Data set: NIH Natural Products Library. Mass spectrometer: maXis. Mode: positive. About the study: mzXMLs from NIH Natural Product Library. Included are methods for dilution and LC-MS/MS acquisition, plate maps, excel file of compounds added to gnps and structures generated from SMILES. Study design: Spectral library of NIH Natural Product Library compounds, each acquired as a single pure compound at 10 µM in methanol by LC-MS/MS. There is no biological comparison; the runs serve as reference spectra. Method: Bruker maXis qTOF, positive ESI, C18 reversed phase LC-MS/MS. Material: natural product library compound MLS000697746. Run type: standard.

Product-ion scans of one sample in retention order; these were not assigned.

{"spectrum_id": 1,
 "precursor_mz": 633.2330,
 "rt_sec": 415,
 "mz_array": [565.110, 194.096, 284.069, 485.713, 526.933, 437.235, 177.948, 539.683, 158.962, 331.108, 469.999, 576.627, 422.891, 213.072, 362.236, 429.708, 630.330, 355.285, 470.707, 321.220, 537.396, 226.948],
 "intensity_array": [100, 87, 83, 73, 73, 70, 67, 67, 64, 59, 59, 57, 56, 54, 54, 54, 51, 49, 49, 46, 46, 44]}

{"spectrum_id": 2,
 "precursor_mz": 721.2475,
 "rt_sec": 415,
 "mz_array": [164.921, 226.942, 135.982, 180.958, 196.022, 528.744, 184.883, 371.173, 465.128, 310.815, 385.184, 252.899, 533.059, 538.399, 107.963, 131.001, 357.791, 467.212, 196.870, 259.211, 354.246, 686.918],
 "intensity_array": [100, 94, 88, 88, 88, 87, 79, 75, 75, 73, 73, 71, 71, 71, 69, 67, 67, 67, 63, 63, 62, 60]}

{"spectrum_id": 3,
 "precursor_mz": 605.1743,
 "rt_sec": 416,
 "mz_array": [537.397, 500.750, 281.926, 283.921, 215.058, 133.954, 539.457, 217.120, 369.201, 539.415, 256.112, 123.942, 310.899, 538.365, 226.954, 287.015, 538.223, 538.401, 541.696, 257.151, 603.399, 603.442],
 "intensity_array": [100, 38, 31, 30, 28, 26, 25, 24, 24, 24, 21, 21, 21, 21, 19, 19, 18, 18, 17, 17, 17, 17]}

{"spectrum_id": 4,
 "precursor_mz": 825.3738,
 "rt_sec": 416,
 "mz_array": [537.389, 538.392, 311.254, 539.402, 364.892, 129.987, 599.883, 795.526, 751.480, 217.094, 290.153, 385.203, 312.263, 320.714, 338.362, 262.812, 383.296, 284.828, 320.850, 714.960, 421.235, 265.955],
 "intensity_array": [100, 44, 43, 31, 27, 26, 25, 23, 23, 22, 22, 22, 21, 21, 21, 20, 19, 19, 19, 19, 18, 17]}

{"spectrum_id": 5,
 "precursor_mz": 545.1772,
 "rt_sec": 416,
 "mz_array": [439.267, 330.859, 186.888, 543.402, 162.938, 180.921, 208.976, 420.161, 284.260, 120.922, 542.419, 543.310, 394.031, 104.904, 329.091, 455.354, 284.133, 401.162, 240.909, 471.169, 511.145, 537.222],
 "intensity_array": [100, 94, 91, 87, 80, 78, 74, 74, 70, 69, 67, 67, 65, 63, 61, 61, 57, 54, 52, 44, 43, 35]}

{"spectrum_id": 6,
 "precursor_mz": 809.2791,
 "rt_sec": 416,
 "mz_array": [259.794, 197.127, 725.557, 539.404, 206.929, 346.197, 738.411, 804.296, 292.132, 495.828, 538.412, 786.112, 540.395, 736.551, 497.238, 537.380, 613.300, 685.902, 737.432, 387.186, 480.748, 482.818],
 "intensity_array": [100, 96, 96, 88, 83, 83, 83, 83, 79, 79, 77, 77, 75, 75, 73, 73, 67, 67, 67, 65, 65, 65]}

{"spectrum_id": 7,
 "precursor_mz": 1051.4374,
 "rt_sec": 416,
 "mz_array": [537.395, 538.397, 539.395],
 "intensity_array": [100, 38, 11]}

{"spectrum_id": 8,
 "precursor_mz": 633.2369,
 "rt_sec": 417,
 "mz_array": [191.113, 171.063, 280.081, 371.145, 538.625, 586.153, 157.997, 545.125, 569.314, 223.980, 255.937, 330.888, 501.441, 505.304, 183.222, 322.871, 437.216, 537.367, 576.025, 323.987, 548.788, 184.888],
 "intensity_array": [100, 98, 98, 87, 82, 80, 78, 69, 69, 67, 67, 67, 67, 64, 60, 60, 60, 60, 60, 56, 53, 47]}

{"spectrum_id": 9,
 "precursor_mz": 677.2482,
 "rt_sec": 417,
 "mz_array": [538.398, 537.385, 673.883, 538.432, 445.525, 421.235, 268.851, 463.249, 421.149, 675.459, 638.493, 489.991, 673.531, 672.236, 226.954, 667.219, 383.167, 631.117, 539.394, 371.162, 373.666, 330.142],
 "intensity_array": [100, 97, 61, 60, 53, 52, 51, 49, 48, 47, 45, 44, 43, 41, 40, 40, 33, 33, 31, 28, 21, 20]}

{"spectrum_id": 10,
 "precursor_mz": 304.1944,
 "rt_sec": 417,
 "mz_array": [212.230, 98.961, 138.976, 214.125, 247.810],
 "intensity_array": [100, 46, 37, 5, 5]}

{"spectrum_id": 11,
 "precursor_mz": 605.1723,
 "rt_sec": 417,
 "mz_array": [537.393, 538.397, 222.912, 262.722, 181.004, 193.154, 263.849, 481.389, 238.900, 503.310, 233.185, 129.989, 268.261, 385.164, 399.187, 603.406, 369.201, 242.853, 201.093, 405.194, 540.442, 539.383],
 "intensity_array": [100, 82, 28, 23, 21, 21, 21, 20, 19, 19, 19, 18, 18, 18, 17, 16, 16, 15, 14, 14, 14, 14]}

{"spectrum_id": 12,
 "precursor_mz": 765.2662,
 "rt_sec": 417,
 "mz_array": [327.148, 753.533, 324.124, 128.945, 196.892, 762.476, 723.607, 250.179, 433.206, 435.271, 357.133, 524.830, 537.395, 629.398, 650.438, 388.856, 477.080, 493.760, 591.461, 330.236, 371.154, 396.214],
 "intensity_array": [100, 98, 96, 93, 89, 87, 80, 76, 76, 76, 74, 72, 72, 72, 72, 70, 70, 70, 70, 65, 65, 65]}

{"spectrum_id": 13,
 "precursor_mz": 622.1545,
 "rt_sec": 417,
 "mz_array": [538.398, 620.406, 411.149, 558.035, 224.941, 221.968, 222.957, 132.997, 372.183, 577.363, 601.435, 235.006, 580.342, 241.968, 295.999, 581.335, 255.043, 579.334, 537.404, 242.959, 246.015, 309.126],
 "intensity_array": [100, 96, 95, 93, 89, 87, 84, 80, 76, 76, 76, 75, 75, 73, 73, 73, 71, 69, 67, 62, 60, 58]}

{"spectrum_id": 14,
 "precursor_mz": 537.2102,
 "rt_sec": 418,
 "mz_array": [144.018, 369.204, 273.206, 142.166, 215.782, 182.012, 105.071, 390.467, 274.794, 310.994, 491.216, 151.971, 371.162, 372.183, 145.006, 378.812, 514.390, 312.375, 155.069, 411.739, 184.884, 383.974],
 "intensity_array": [100, 84, 64, 63, 62, 59, 55, 55, 51, 47, 47, 45, 45, 44, 43, 43, 43, 42, 41, 41, 40, 40]}

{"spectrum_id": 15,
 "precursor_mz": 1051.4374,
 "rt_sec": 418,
 "mz_array": [537.394, 538.397, 539.394],
 "intensity_array": [100, 33, 10]}

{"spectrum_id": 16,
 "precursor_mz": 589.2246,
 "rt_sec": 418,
 "mz_array": [432.129, 393.210, 586.934, 434.109, 385.172, 184.894, 312.038, 186.864, 129.047, 242.993, 241.045, 366.811, 371.772, 587.276, 477.554, 500.198, 384.407, 299.981, 262.874, 418.995, 502.337, 421.991],
 "intensity_array": [100, 98, 98, 96, 94, 88, 88, 82, 80, 80, 78, 78, 78, 78, 76, 73, 71, 69, 65, 65, 65, 63]}

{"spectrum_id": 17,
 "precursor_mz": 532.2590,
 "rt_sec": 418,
 "mz_array": [143.015, 401.039, 211.017, 142.815, 119.084, 511.965, 421.190, 388.201, 433.214, 403.166, 483.396, 114.955, 530.228, 329.217, 529.385, 344.145, 145.959, 437.283, 135.002, 429.279, 163.103, 219.110],
 "intensity_array": [100, 76, 63, 58, 56, 56, 52, 51, 51, 49, 46, 45, 45, 44, 44, 42, 41, 41, 39, 31, 13, 13]}

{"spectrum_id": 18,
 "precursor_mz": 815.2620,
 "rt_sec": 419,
 "mz_array": [537.390, 538.393, 305.174, 137.061, 637.774, 533.478, 302.174, 144.832, 200.951, 756.525, 210.176, 216.924, 539.420, 184.877, 380.289, 389.202, 729.401, 319.941, 336.880, 414.838, 212.105, 256.935],
 "intensity_array": [100, 39, 34, 33, 32, 31, 27, 26, 24, 24, 24, 23, 22, 21, 21, 21, 21, 20, 19, 19, 19, 19]}

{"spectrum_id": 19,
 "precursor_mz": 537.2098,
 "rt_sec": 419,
 "mz_array": [369.214, 225.894, 529.083, 445.282, 217.129, 366.808, 136.063, 203.014, 259.756, 416.998, 179.094, 447.270, 518.303, 534.265, 489.176, 505.326, 166.196, 219.110, 233.921, 392.839, 445.676, 500.813],
 "intensity_array": [100, 31, 31, 30, 28, 27, 26, 25, 25, 25, 24, 24, 23, 23, 22, 22, 21, 21, 21, 21, 21, 21]}

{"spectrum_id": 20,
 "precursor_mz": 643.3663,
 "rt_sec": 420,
 "mz_array": [137.009, 121.015, 226.949, 153.000, 373.309, 130.158, 626.586, 613.882, 641.413, 123.006, 171.015, 364.840, 290.085, 155.004, 537.375, 640.396, 283.245, 530.109, 390.173, 285.134, 374.933, 407.333],
 "intensity_array": [100, 91, 57, 54, 53, 45, 44, 43, 38, 38, 38, 36, 34, 32, 32, 32, 29, 29, 28, 26, 26, 25]}

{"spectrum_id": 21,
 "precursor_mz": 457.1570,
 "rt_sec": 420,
 "mz_array": [247.068, 195.928, 369.370, 454.136, 137.059, 173.125, 354.258, 331.196, 454.264, 455.240, 170.150, 209.122, 414.251, 237.079, 184.880, 178.804],
 "intensity_array": [100, 86, 80, 80, 78, 78, 78, 67, 65, 59, 57, 53, 53, 51, 31, 10]}

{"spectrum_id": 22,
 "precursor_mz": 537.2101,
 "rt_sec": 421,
 "mz_array": [369.213, 370.212, 516.347, 248.283, 505.205, 163.149, 327.205, 501.780, 128.070, 285.359, 394.458, 161.074, 535.355, 511.965, 145.969, 220.973, 297.979, 489.273, 169.072, 455.885, 385.172, 401.996],
 "intensity_array": [100, 89, 73, 70, 65, 64, 63, 61, 59, 58, 58, 57, 53, 52, 51, 51, 51, 51, 49, 49, 48, 47]}

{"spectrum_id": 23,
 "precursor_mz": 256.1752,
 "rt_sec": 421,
 "mz_array": [116.106, 199.119, 95.056, 105.071, 150.965, 227.179],
 "intensity_array": [100, 55, 51, 48, 44, 44]}

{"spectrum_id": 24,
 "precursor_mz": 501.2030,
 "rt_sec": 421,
 "mz_array": [199.161, 216.215, 331.214, 440.193, 409.074, 305.150, 169.015, 220.140, 399.231, 419.358, 237.134, 168.821, 499.361, 458.320, 482.067, 365.106, 182.896, 457.327, 145.950, 315.882, 401.214, 432.303],
 "intensity_array": [100, 78, 78, 78, 74, 71, 69, 65, 63, 59, 57, 55, 55, 53, 53, 51, 45, 45, 43, 41, 37, 37]}

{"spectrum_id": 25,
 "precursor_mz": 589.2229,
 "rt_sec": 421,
 "mz_array": [477.789, 252.877, 270.872, 385.164, 98.974, 347.796, 545.376, 343.168, 585.214, 308.119, 371.845, 374.205, 292.092, 525.208, 411.355, 299.947, 587.691, 586.370, 584.699, 301.790, 487.386],
 "intensity_array": [100, 90, 90, 82, 76, 76, 76, 74, 74, 73, 73, 71, 67, 61, 53, 49, 47, 41, 37, 20, 10]}

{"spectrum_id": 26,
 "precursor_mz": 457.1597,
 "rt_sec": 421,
 "mz_array": [280.098, 226.945, 319.009, 403.222, 288.203, 175.156, 281.095],
 "intensity_array": [100, 96, 93, 89, 67, 63, 35]}

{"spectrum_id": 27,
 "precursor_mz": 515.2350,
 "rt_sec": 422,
 "mz_array": [143.017, 115.022, 105.000, 145.008, 133.034, 144.021, 145.042, 256.182, 233.081, 256.928, 319.126, 375.176, 126.140, 161.023, 429.176, 114.838, 119.028, 116.020, 346.905, 352.903, 145.160],
 "intensity_array": [100, 25, 18, 17, 15, 9, 8, 8, 7, 7, 6, 6, 6, 6, 5, 5, 5, 5, 5, 4, 4]}

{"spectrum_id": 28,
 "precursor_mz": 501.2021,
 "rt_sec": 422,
 "mz_array": [213.043, 476.533, 499.370, 220.075, 474.662, 309.081, 149.189, 362.838, 302.122, 403.817, 297.807, 220.949, 167.077, 332.744, 111.050, 203.056, 264.914, 433.429, 460.362, 305.153, 482.162, 469.723],
 "intensity_array": [100, 88, 84, 79, 79, 77, 74, 74, 72, 70, 61, 58, 56, 56, 53, 53, 53, 51, 51, 49, 44, 42]}

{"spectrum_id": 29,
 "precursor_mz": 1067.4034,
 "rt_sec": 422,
 "mz_array": [553.368, 537.395, 554.370, 555.271, 538.389, 313.178, 556.374, 504.257, 601.088, 551.405, 155.009, 556.260, 410.806, 554.866, 443.167, 467.306, 471.109, 349.896, 396.995, 883.613, 447.868, 461.867],
 "intensity_array": [100, 50, 49, 46, 40, 39, 31, 30, 26, 23, 22, 22, 21, 21, 20, 20, 20, 20, 20, 19, 19, 18]}

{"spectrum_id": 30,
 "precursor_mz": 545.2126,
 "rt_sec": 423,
 "mz_array": [123.112, 216.979, 331.105, 329.108, 240.950, 187.089, 116.929, 272.019, 199.158, 381.318, 144.939, 421.341, 178.948, 116.989, 161.987, 219.175, 467.883, 164.932, 210.965, 245.022, 219.003, 224.049],
 "intensity_array": [100, 92, 90, 68, 67, 58, 54, 54, 53, 53, 52, 52, 51, 49, 49, 49, 49, 48, 48, 47, 46, 46]}

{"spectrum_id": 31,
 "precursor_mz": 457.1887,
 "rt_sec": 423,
 "mz_array": [299.688, 215.846, 415.264, 147.128, 427.203, 317.149, 422.138, 327.904, 185.896, 125.919, 261.137, 400.242, 393.793, 347.736, 340.790, 305.793],
 "intensity_array": [100, 96, 92, 85, 75, 72, 70, 66, 64, 62, 62, 60, 55, 51, 36, 13]}

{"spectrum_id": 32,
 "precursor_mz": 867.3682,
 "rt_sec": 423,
 "mz_array": [537.391, 538.395, 235.002, 539.394, 275.097, 273.169, 181.896, 294.184, 369.193, 162.943, 179.833, 537.301, 865.538, 357.148, 501.949, 129.983, 357.249, 758.233, 400.393, 373.812, 233.084, 310.131],
 "intensity_array": [100, 26, 25, 22, 17, 16, 15, 15, 15, 14, 14, 14, 14, 14, 14, 13, 13, 13, 13, 12, 12, 12]}

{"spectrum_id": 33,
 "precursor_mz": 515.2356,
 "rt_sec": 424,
 "mz_array": [143.018, 115.020, 104.999, 145.013, 161.027, 144.021, 133.031, 116.022, 135.032, 119.017, 277.184, 226.951, 105.026, 329.213, 300.719, 480.302, 121.005, 117.015, 136.086, 215.186, 231.810, 512.311],
 "intensity_array": [100, 28, 17, 17, 15, 15, 14, 11, 8, 6, 6, 6, 5, 5, 5, 5, 5, 5, 5, 5, 5, 5]}

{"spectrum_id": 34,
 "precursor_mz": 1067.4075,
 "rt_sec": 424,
 "mz_array": [553.366, 554.371, 537.398, 538.392, 282.949, 553.001, 360.855, 454.153, 473.262, 313.167, 751.747, 354.107, 363.024, 448.837, 553.142, 553.254, 295.811, 436.859, 539.400, 539.466, 540.414, 553.460],
 "intensity_array": [100, 98, 57, 20, 20, 17, 17, 16, 15, 14, 14, 14, 14, 14, 14, 14, 13, 13, 13, 13, 13, 13]}

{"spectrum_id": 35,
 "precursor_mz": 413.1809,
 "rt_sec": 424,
 "mz_array": [243.011, 208.837, 392.223, 381.322, 225.170, 217.111, 313.199, 138.898, 343.145, 344.400],
 "intensity_array": [100, 98, 88, 86, 82, 78, 56, 52, 16, 10]}

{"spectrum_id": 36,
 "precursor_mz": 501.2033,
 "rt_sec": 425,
 "mz_array": [348.222, 204.998, 153.070, 184.891, 221.077, 499.308, 482.359, 431.819, 372.167, 258.218, 235.051, 499.059, 144.815, 413.194],
 "intensity_array": [100, 89, 86, 86, 86, 84, 77, 75, 70, 61, 57, 39, 11, 11]}

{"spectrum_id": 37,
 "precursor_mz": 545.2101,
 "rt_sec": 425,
 "mz_array": [495.389, 375.010, 543.399, 527.363, 182.947, 186.983, 213.092, 304.708, 420.900, 133.098, 539.863, 295.079, 338.325, 146.937, 180.941, 192.927, 162.936, 198.014, 232.954, 403.141, 513.393, 543.369],
 "intensity_array": [100, 98, 98, 90, 88, 88, 86, 86, 86, 82, 82, 80, 80, 78, 78, 78, 72, 72, 72, 72, 72, 72]}

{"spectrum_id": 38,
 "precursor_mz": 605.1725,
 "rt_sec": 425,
 "mz_array": [537.392, 603.415, 538.395, 539.401, 205.015, 165.988, 175.952, 156.990, 215.002, 432.895, 558.693, 158.959, 372.163, 416.022, 209.136, 341.065, 565.128, 277.181, 449.297, 232.019, 510.183, 545.380],
 "intensity_array": [100, 48, 41, 36, 28, 28, 27, 26, 23, 22, 22, 21, 21, 21, 20, 20, 19, 19, 18, 17, 17, 17]}

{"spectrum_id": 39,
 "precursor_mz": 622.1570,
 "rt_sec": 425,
 "mz_array": [537.394, 619.415, 620.413, 411.147, 258.894, 317.706, 358.205, 236.964, 107.967, 257.116, 243.956, 242.956, 549.128, 221.956, 548.098, 224.950, 581.248, 105.069, 132.990, 338.109, 418.213, 129.983],
 "intensity_array": [100, 76, 69, 62, 44, 43, 43, 40, 38, 38, 36, 35, 35, 34, 34, 33, 33, 32, 32, 32, 32, 32]}

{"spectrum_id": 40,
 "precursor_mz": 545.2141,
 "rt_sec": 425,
 "mz_array": [180.949, 210.976, 222.984, 368.807, 329.111, 179.921, 243.083, 330.102, 165.934, 287.059, 403.126, 405.130, 219.008, 220.990, 321.195, 216.985, 261.047, 541.872, 214.955, 234.993, 211.075, 224.982],
 "intensity_array": [100, 71, 52, 49, 44, 41, 41, 40, 39, 38, 38, 38, 37, 37, 37, 36, 36, 36, 36, 36, 34, 34]}

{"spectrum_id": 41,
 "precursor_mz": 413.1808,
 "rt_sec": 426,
 "mz_array": [311.215, 111.044, 410.278, 340.147, 289.092, 400.178, 217.097, 326.018, 146.937, 380.200],
 "intensity_array": [100, 72, 59, 45, 41, 41, 36, 31, 28, 27]}

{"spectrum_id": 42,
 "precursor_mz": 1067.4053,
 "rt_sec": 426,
 "mz_array": [553.369, 537.387, 554.257, 554.371, 184.891, 555.245, 553.254, 555.364, 277.151, 440.669, 554.308, 465.136, 226.951, 404.369, 419.179, 171.936, 251.186, 407.140, 538.395, 539.407, 551.406, 421.296],
 "intensity_array": [100, 39, 36, 29, 19, 18, 17, 15, 14, 12, 11, 11, 10, 10, 10, 10, 10, 10, 10, 10, 10, 9]}

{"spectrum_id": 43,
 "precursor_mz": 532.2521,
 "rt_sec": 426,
 "mz_array": [143.017, 104.991, 465.308, 177.115, 485.306, 115.022, 216.979, 133.030, 501.298, 487.232, 529.371, 530.443, 142.912, 107.045, 144.016, 383.241, 515.451, 529.243, 243.111, 497.358, 485.367, 257.825],
 "intensity_array": [100, 61, 55, 53, 52, 51, 47, 44, 43, 42, 42, 41, 39, 37, 36, 36, 33, 33, 27, 23, 20, 16]}

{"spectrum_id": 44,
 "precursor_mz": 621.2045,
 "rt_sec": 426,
 "mz_array": [240.959, 578.335, 409.142, 579.331, 242.958, 241.954, 412.141, 193.049, 538.382, 580.361, 158.961, 186.891, 433.827, 183.042, 296.249, 613.768, 387.257, 409.194, 410.141, 577.321, 619.433, 233.005],
 "intensity_array": [100, 54, 46, 43, 33, 30, 24, 23, 22, 22, 22, 22, 21, 21, 20, 20, 19, 19, 19, 19, 18, 18]}

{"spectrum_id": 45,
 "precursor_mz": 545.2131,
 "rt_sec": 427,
 "mz_array": [134.999, 542.321, 419.223, 438.157, 119.089, 400.158, 157.117, 349.110, 160.932, 263.122, 140.139, 162.931, 180.945, 98.976, 185.153, 435.134, 136.044, 364.094, 137.938, 226.966, 497.131, 524.045],
 "intensity_array": [100, 87, 81, 79, 76, 76, 75, 75, 73, 70, 67, 67, 65, 64, 64, 62, 59, 59, 57, 57, 57, 57]}

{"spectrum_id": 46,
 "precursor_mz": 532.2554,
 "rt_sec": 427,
 "mz_array": [143.016, 119.088, 196.940, 374.651, 115.023, 241.218, 215.183, 298.109, 329.206, 385.173, 497.824, 161.028, 147.012, 123.117, 149.058, 263.119, 463.159, 184.888, 386.161, 464.175, 488.502, 352.222],
 "intensity_array": [100, 54, 38, 34, 33, 31, 28, 28, 28, 27, 26, 25, 24, 23, 22, 22, 22, 21, 21, 21, 21, 19]}

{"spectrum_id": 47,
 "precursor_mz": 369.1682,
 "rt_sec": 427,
 "mz_array": [184.880, 153.026, 237.020, 324.331, 367.432, 284.300, 327.158, 263.846],
 "intensity_array": [100, 98, 95, 90, 90, 81, 55, 43]}

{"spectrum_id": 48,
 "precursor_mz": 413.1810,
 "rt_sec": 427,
 "mz_array": [146.118, 225.107, 272.985, 382.306, 184.885, 297.285],
 "intensity_array": [100, 94, 77, 67, 65, 65]}

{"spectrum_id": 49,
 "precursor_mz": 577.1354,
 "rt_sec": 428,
 "mz_array": [240.959, 242.965, 574.817, 575.260, 143.022, 436.334, 294.819, 575.411, 410.133, 236.892, 574.335, 537.387, 409.140, 371.169, 574.287, 452.271, 488.335, 230.986, 284.864, 411.137, 395.186, 168.940],
 "intensity_array": [100, 42, 38, 35, 31, 31, 30, 30, 30, 28, 27, 26, 25, 24, 24, 22, 21, 21, 21, 19, 18, 8]}

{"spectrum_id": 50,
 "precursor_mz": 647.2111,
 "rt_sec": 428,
 "mz_array": [538.411, 537.388, 375.299, 603.452, 645.399, 518.683, 531.076, 263.103, 226.927, 389.708, 519.798, 121.010, 153.003, 194.035, 374.162, 473.089, 579.340, 601.434, 158.961, 533.298, 184.888, 560.374],
 "intensity_array": [100, 70, 50, 44, 44, 41, 41, 38, 36, 35, 34, 33, 33, 32, 32, 32, 32, 32, 31, 31, 29, 29]}

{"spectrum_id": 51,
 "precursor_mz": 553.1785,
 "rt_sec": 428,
 "mz_array": [551.349, 158.969, 199.099, 531.346, 157.062, 241.172, 242.919, 172.845, 367.451, 551.420, 298.342, 237.971, 261.906, 340.261, 285.116, 420.181, 421.198, 149.017, 390.750, 301.130, 538.190, 550.607],
 "intensity_array": [100, 93, 93, 93, 89, 89, 84, 78, 78, 78, 75, 71, 71, 71, 69, 69, 69, 67, 65, 58, 58, 56]}

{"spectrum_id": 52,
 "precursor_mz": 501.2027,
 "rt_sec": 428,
 "mz_array": [239.001, 499.415, 481.223, 249.951, 162.933, 481.411, 270.240, 293.273, 184.893, 357.324, 496.058, 419.761, 467.099, 464.179, 441.752, 333.281, 429.910, 440.230, 497.357],
 "intensity_array": [100, 98, 96, 90, 86, 86, 78, 78, 76, 58, 56, 54, 54, 52, 44, 32, 30, 20, 18]}

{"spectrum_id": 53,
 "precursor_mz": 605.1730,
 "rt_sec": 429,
 "mz_array": [537.395, 603.408, 538.392, 180.998, 539.398, 524.168, 447.203, 233.981, 225.890, 248.220, 586.335, 200.111, 256.191, 487.878, 538.222, 316.957, 335.144, 535.879, 419.753, 421.059, 442.216, 490.770],
 "intensity_array": [100, 66, 22, 15, 15, 13, 12, 12, 12, 12, 11, 11, 11, 11, 11, 10, 10, 10, 10, 10, 10, 10]}

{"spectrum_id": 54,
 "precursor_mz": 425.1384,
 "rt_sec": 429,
 "mz_array": [255.148, 204.075, 113.907, 302.139, 280.147, 311.292, 309.168, 244.842, 214.876],
 "intensity_array": [100, 98, 89, 82, 75, 73, 61, 59, 55]}

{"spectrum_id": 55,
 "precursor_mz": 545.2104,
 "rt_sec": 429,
 "mz_array": [184.888, 331.166, 246.983, 180.945, 100.015, 126.125, 234.996, 134.937, 234.893, 234.947, 495.149, 200.106, 232.996, 403.145, 269.239, 188.986, 218.998, 542.678, 205.979, 273.047, 411.868, 185.891],
 "intensity_array": [100, 56, 55, 54, 52, 52, 46, 45, 43, 43, 43, 42, 42, 41, 40, 39, 39, 39, 38, 38, 38, 37]}

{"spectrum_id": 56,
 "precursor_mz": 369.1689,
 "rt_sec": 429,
 "mz_array": [349.171, 241.902, 328.141, 218.877, 324.324, 360.023],
 "intensity_array": [100, 97, 92, 89, 89, 27]}

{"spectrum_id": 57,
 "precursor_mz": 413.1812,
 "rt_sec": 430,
 "mz_array": [262.870, 196.117, 193.049, 380.103, 401.190, 410.322, 313.030, 139.166, 200.145, 300.940, 208.041, 164.191, 121.095, 156.960, 271.025, 107.967, 148.112],
 "intensity_array": [100, 96, 80, 79, 75, 71, 66, 64, 61, 59, 57, 55, 52, 48, 38, 30, 30]}

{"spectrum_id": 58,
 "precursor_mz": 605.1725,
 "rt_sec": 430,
 "mz_array": [537.400, 603.408, 538.408, 467.306, 369.200, 199.060, 128.955, 145.902, 180.001, 435.740, 291.157, 545.515, 471.251, 176.993, 540.390, 259.105, 343.341, 348.932, 325.256, 388.856, 96.060, 421.799],
 "intensity_array": [100, 60, 39, 19, 17, 16, 16, 16, 16, 16, 15, 15, 15, 14, 14, 13, 13, 13, 13, 13, 12, 12]}

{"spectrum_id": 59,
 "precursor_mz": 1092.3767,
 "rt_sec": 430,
 "mz_array": [577.329, 578.335, 579.455, 579.337, 537.381, 242.959, 240.962, 409.154, 580.347, 539.382, 226.952, 308.885, 1074.737, 341.209, 411.131, 457.705, 604.611, 412.142, 270.976, 107.969, 411.173, 240.733],
 "intensity_array": [100, 60, 36, 34, 31, 30, 29, 29, 22, 21, 20, 19, 19, 18, 18, 17, 17, 16, 16, 16, 16, 15]}

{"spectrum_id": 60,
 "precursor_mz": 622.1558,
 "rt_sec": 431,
 "mz_array": [538.405, 411.133, 184.888, 579.325, 241.967, 436.759, 242.958, 158.961, 180.926, 620.395, 182.936, 410.157, 261.021, 537.383, 164.933, 449.187, 261.102, 581.338, 187.934, 222.972, 523.066, 578.351],
 "intensity_array": [100, 69, 65, 63, 59, 47, 41, 40, 40, 40, 39, 37, 35, 35, 34, 34, 33, 33, 32, 32, 31, 31]}
